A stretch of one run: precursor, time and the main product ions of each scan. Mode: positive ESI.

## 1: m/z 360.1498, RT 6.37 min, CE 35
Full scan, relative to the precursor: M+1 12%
#mass,I(rel)
127.1052,2
145.0932,3
163.1447,8
180.0410,2
288.9352,7
324.3648,10
324.9896,100
325.9955,5
342.0890,5

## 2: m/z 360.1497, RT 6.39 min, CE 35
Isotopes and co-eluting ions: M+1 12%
#mass,I(rel)
145.1292,2
162.9951,10
180.0894,2
288.8722,7
324.8786,100
326.0292,5
342.1865,5

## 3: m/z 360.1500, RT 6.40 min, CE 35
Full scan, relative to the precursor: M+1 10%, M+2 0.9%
#mass,I(rel)
145.0200,3
162.9615,9
180.1313,2
288.8293,7
324.8663,100
325.8711,6
342.0143,6
342.8547,3

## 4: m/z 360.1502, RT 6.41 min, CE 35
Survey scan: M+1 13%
#mass,I(rel)
145.1323,2
162.9888,10
288.9075,6
324.8348,100
325.8885,6
342.0843,6
342.9874,3

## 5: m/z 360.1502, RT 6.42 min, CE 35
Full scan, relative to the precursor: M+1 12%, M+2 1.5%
#mass,I(rel)
127.1280,2
145.0747,2
163.0508,10
180.1880,3
271.0490,2
288.8961,7
324.8364,100
326.0363,4
341.9749,7
342.9027,5

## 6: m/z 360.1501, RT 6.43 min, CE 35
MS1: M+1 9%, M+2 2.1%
#mass,I(rel)
145.0798,2
163.0793,8
198.1186,2
288.9753,8
324.8589,100
326.0304,7
341.9964,9
342.7996,2

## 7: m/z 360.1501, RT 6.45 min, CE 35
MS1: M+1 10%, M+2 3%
#mass,I(rel)
163.0165,8
271.1094,2
288.8529,7
324.8505,100
326.0859,5
341.9889,8
342.8794,3

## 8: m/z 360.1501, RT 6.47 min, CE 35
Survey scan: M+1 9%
#mass,I(rel)
145.0598,3
163.0774,8
180.0795,3
288.9807,7
306.8088,2
324.3255,14
324.9766,100
325.9973,4
342.0389,8
342.8814,6

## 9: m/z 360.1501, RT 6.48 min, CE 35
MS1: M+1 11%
#mass,I(rel)
145.1069,2
162.9866,6
180.0579,3
288.8773,9
306.7881,3
324.8398,100
325.9053,3
341.9934,7
342.8303,10

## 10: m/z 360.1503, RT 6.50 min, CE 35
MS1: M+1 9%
#mass,I(rel)
163.0139,6
180.0928,4
198.1648,3
288.8341,10
306.3596,2
307.0565,4
324.8801,100
342.0330,8
342.7953,17

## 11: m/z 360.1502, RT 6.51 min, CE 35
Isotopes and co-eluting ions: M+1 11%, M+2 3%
#mass,I(rel)
145.0160,3
162.9967,5
180.0578,4
198.1148,4
258.7804,3
288.9301,10
307.1863,4
324.2045,11
324.8310,100
342.7442,37

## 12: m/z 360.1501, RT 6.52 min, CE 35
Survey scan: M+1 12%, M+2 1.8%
#mass,I(rel)
127.0657,3
145.0839,2
162.9156,3
180.0621,5
198.0880,4
259.0420,2
276.8741,4
288.8713,12
306.9396,7
324.7917,100
342.2796,15
342.8976,35

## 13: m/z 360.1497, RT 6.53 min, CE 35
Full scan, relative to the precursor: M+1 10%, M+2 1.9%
#mass,I(rel)
127.1548,3
145.0437,2
162.9223,4
180.1026,4
198.1479,5
258.8060,3
276.7023,6
288.8708,14
306.1638,2
306.9809,8
324.7354,100
342.3004,14
342.9036,40

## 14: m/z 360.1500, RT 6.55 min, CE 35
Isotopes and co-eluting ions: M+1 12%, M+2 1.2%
#mass,I(rel)
127.1424,3
145.0301,3
163.0404,4
180.0394,4
198.1543,5
258.8373,5
276.9275,5
288.8154,16
306.8130,13
324.1242,16
324.8216,100
342.1895,13
342.8623,51

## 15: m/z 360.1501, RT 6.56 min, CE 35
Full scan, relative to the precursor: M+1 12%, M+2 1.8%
#mass,I(rel)
127.1315,5
145.0713,3
163.0923,4
180.0344,6
198.0899,6
259.0472,3
288.3405,2
288.9785,14
306.3624,4
307.0397,9
324.1512,20
324.8272,100
342.0336,10
342.7744,69

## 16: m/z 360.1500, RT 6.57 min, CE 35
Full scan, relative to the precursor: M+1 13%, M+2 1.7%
#mass,I(rel)
127.1665,3
162.9117,3
180.1388,5
198.1283,4
259.0405,3
288.9103,13
306.9537,9
324.7303,100
342.2114,14
342.8413,43

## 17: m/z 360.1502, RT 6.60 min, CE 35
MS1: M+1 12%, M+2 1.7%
#mass,I(rel)
127.1365,4
145.0740,4
163.0955,4
180.0324,7
198.0937,6
258.9036,4
288.8836,19
306.3110,3
306.9397,13
324.2949,31
324.8956,100
342.2197,18
342.8426,61

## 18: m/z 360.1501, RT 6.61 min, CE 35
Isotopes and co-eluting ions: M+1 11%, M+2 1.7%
#mass,I(rel)
127.1174,4
145.0819,3
163.0331,4
180.0872,6
198.1223,6
258.8515,4
276.8819,6
289.1355,14
306.1859,3
306.8687,11
324.2091,20
324.8808,100
342.1522,11
342.9473,62

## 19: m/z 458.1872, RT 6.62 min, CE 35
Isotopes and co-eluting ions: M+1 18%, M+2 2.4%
#mass,I(rel)
162.9774,37
267.7792,61
295.4749,19
296.1018,100

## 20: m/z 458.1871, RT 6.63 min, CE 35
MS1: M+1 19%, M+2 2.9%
#mass,I(rel)
145.1415,18
276.8046,23
277.9219,34
343.3619,100

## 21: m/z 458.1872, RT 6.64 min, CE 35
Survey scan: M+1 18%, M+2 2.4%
#mass,I(rel)
145.0231,19
277.5205,100
278.1224,27
295.5321,53
440.2618,13

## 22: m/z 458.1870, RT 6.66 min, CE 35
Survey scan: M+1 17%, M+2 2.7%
#mass,I(rel)
277.2217,65
277.8799,49
295.6802,100
324.6545,44

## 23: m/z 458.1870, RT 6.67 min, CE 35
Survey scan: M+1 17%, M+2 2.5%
#mass,I(rel)
277.7421,100
295.8873,33

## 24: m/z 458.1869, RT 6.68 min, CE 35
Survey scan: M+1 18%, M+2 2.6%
#mass,I(rel)
221.2185,55
277.2844,100
296.1923,42

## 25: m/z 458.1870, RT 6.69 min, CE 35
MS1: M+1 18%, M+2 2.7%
#mass,I(rel)
278.0933,33
294.8014,58
295.4067,40
381.0202,100

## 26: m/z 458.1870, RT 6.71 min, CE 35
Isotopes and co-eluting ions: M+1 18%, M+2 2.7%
#mass,I(rel)
288.6949,51
295.8373,57
325.2050,100
342.6585,85

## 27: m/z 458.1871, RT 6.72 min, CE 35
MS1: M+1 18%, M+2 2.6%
#mass,I(rel)
144.9760,44
278.0293,100
295.9266,18
309.0750,47

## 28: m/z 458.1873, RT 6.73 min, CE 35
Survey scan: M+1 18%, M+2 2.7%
#mass,I(rel)
277.7171,33
306.2801,100
361.1189,51
362.0449,82

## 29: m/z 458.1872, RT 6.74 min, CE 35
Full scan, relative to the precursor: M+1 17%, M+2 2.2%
#mass,I(rel)
277.8525,73
288.9967,100
296.2461,38
325.0127,62

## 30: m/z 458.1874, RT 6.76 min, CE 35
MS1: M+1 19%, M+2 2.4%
#mass,I(rel)
265.0599,23
295.9433,100

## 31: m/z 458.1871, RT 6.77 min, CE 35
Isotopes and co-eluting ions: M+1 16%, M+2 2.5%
#mass,I(rel)
279.0943,25
310.0139,100
338.3366,37
372.8573,30

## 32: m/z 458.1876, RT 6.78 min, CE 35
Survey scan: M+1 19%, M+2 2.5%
#mass,I(rel)
296.1232,16
325.1003,100
342.0178,14
362.0535,63
367.1085,32
410.9344,14
440.8252,28

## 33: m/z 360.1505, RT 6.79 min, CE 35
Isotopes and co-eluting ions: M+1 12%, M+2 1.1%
#mass,I(rel)
144.9495,2
162.9490,4
180.0570,4
198.0627,5
259.0641,2
276.8371,5
288.9083,13
306.1438,2
306.9753,10
324.7526,100
342.0366,7
342.7853,50

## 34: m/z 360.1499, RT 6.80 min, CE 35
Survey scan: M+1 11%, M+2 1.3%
#mass,I(rel)
127.0724,3
145.0188,3
163.0052,5
180.1032,6
198.1447,5
259.0082,3
288.8920,11
306.2141,2
306.8534,9
324.1404,13
324.8552,100
342.7124,68

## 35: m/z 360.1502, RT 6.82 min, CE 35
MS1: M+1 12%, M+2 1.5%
#mass,I(rel)
127.0545,3
145.0450,3
163.0942,6
180.0393,5
198.1670,7
258.8648,5
289.0081,12
306.3248,3
306.9690,12
324.2777,29
324.9148,100
341.9742,6
342.7389,68

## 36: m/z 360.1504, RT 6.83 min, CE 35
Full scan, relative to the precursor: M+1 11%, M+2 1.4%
#mass,I(rel)
127.1104,3
145.1044,4
163.0074,5
180.1028,7
198.1133,6
258.9554,2
288.2854,3
289.0307,15
306.9300,12
324.1595,13
324.8433,100
342.7129,74

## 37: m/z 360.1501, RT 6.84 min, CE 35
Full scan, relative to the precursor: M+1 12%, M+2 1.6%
#mass,I(rel)
127.0337,3
145.1088,3
162.9526,4
180.0517,4
198.1597,4
258.9203,3
276.7142,4
288.3122,2
288.9543,12
306.3035,2
306.9784,10
324.7646,100
342.1094,9
342.8255,50

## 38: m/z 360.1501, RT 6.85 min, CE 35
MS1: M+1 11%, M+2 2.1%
#mass,I(rel)
127.0366,4
145.1066,3
163.0461,7
180.1192,6
198.1406,6
258.7942,5
276.3209,4
276.9970,3
288.8451,18
306.2994,5
307.0329,10
324.2121,30
324.8453,100
342.0863,12
342.8152,72

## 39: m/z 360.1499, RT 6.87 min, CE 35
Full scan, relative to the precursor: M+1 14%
#mass,I(rel)
127.1703,3
145.0153,2
163.1070,4
179.9980,6
198.1113,5
258.8596,4
276.7322,4
289.0992,12
306.2527,3
307.0034,8
324.7611,100
342.0420,7
342.7746,54

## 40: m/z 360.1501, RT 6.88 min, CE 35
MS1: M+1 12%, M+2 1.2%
#mass,I(rel)
127.1171,4
145.1483,3
162.9951,5
180.0728,7
198.1010,5
258.9493,3
276.8546,5
289.1288,10
306.8548,15
324.2242,25
324.8657,100
342.1410,13
342.8716,59

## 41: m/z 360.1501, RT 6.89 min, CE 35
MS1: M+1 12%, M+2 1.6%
#mass,I(rel)
127.0470,4
144.9057,3
162.9789,5
180.0942,7
198.1370,5
259.0818,3
276.9254,5
289.0472,12
306.1630,3
306.8010,12
324.1553,20
324.8207,100
342.7849,68

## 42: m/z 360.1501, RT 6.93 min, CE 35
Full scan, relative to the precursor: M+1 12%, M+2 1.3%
#mass,I(rel)
144.9917,3
162.9622,3
180.0378,5
198.0951,5
258.9419,3
276.8400,5
288.8551,12
306.9058,10
324.7808,100
342.1661,13
342.8357,45

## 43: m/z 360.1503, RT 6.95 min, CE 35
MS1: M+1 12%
#mass,I(rel)
127.1082,2
144.9428,3
162.9082,4
180.0897,4
198.0253,6
258.8797,4
276.7910,4
288.8741,14
306.7053,12
324.7621,100
342.1407,9
342.8318,51

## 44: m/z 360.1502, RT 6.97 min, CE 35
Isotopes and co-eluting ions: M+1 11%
#mass,I(rel)
127.0737,3
145.1097,3
163.0383,5
180.1281,7
198.1294,6
258.7526,4
289.0411,15
306.1775,4
306.9277,11
324.2285,23
324.8470,100
342.2468,17
342.8566,59

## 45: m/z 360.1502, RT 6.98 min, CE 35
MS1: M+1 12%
#mass,I(rel)
127.1396,3
145.0443,3
163.0231,6
180.0744,7
198.0607,7
258.9860,3
276.7251,6
288.8372,14
306.2691,3
306.9781,8
324.0919,11
324.8072,100
342.2351,15
342.9027,54

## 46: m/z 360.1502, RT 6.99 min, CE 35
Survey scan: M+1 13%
#mass,I(rel)
127.1207,3
145.1477,3
163.0412,5
180.0881,5
198.0785,6
258.8113,4
276.3461,3
277.0047,3
288.3164,2
289.0813,13
306.7401,12
324.1249,13
324.8704,100
341.9076,7
342.7562,63

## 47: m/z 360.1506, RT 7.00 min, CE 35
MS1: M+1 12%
#mass,I(rel)
127.1415,3
145.0103,3
163.0192,6
180.1333,6
198.0821,5
258.8450,4
276.7669,6
288.9371,15
305.9501,3
306.8606,10
324.1533,9
324.7792,100
342.1672,13
342.8534,55

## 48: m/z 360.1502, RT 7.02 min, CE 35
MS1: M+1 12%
#mass,I(rel)
127.1359,3
145.0199,3
163.0413,4
180.0481,6
198.1210,5
258.8342,4
276.7969,4
288.9254,15
306.8882,11
324.7173,100
342.0700,8
342.7917,51

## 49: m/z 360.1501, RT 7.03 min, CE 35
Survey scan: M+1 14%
#mass,I(rel)
127.0108,3
163.0050,4
180.1483,4
198.1046,4
259.0485,3
276.8198,5
288.9759,13
306.8956,9
324.0526,15
324.8023,100
342.1963,12
342.9240,50

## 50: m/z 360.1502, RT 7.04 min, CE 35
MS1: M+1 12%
#mass,I(rel)
127.1369,4
145.0374,3
163.1273,5
180.0525,6
198.0656,6
258.8898,3
288.7849,15
306.8688,13
324.1509,17
324.9167,100
342.2186,13
342.8693,58

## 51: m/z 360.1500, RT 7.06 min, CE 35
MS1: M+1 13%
#mass,I(rel)
127.0799,3
145.0353,2
162.9806,3
180.1058,4
198.0801,5
259.0461,2
288.2750,2
289.0363,10
306.8148,10
324.7755,100
342.6930,54

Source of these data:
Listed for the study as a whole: Lotus japonicus, blank sample
MS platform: LTQ-FT (Thermo Fisher Scientific)
Sample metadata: organism: Lotus japonicus; ecotype: MG-20; tissue: flower
Project: Lotus japonicus flower metabolite analysis
